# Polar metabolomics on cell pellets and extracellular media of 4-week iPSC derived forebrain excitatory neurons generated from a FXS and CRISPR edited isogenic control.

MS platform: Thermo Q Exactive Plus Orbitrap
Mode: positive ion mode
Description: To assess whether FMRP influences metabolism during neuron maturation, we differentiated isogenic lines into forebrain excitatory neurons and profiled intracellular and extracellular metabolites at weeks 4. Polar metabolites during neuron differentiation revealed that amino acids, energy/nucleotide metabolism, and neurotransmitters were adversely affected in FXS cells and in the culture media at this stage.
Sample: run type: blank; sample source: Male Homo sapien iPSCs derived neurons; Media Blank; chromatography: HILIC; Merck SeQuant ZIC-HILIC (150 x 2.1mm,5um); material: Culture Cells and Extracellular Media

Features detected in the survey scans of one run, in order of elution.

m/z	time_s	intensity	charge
286.238	774	6.2e4	-
137.107	774	6.1e4	-
241.180	774	5.3e4	-
286.310	774	5.1e4	-
167.118	775	6.3e4	-
94.046	775	5.9e4	-
185.165	775	5.2e4	-
290.269	775	4.5e4	-
259.190	777	6.2e4	-
171.146	777	6.2e4	-
343.194	777	5.9e4	-
129.055	777	5.9e4	-
408.189	778	1.1e5	-
388.202	778	9.1e4	-
409.169	778	7.2e4	-
167.107	778	6.1e4	-
175.086	778	4.8e4	-
175.136	780	2.5e5	-
415.176	780	1.7e5	-
175.195	780	1.3e5	-
200.237	780	5.6e4	-
186.124	780	5.3e4	-
182.118	780	4.2e4	-
213.075	781	3.6e5	-
396.227	781	2.5e5	-
235.057	781	2.3e5	-
157.109	781	2.0e5	-
114.103	781	1.4e5	-
180.136	781	1.1e5	-
567.306	781	9.8e4	-
201.135	781	8.6e4	-
257.039	781	7.2e4	-
172.112	781	6.4e4	-
295.078	781	6.1e4	-
491.172	781	5.6e4	-
135.081	781	4.9e4	-
70.066	782	6.8e5	1
393.194	782	4.5e5	-
179.090	782	3.5e5	-
317.060	782	1.2e5	-
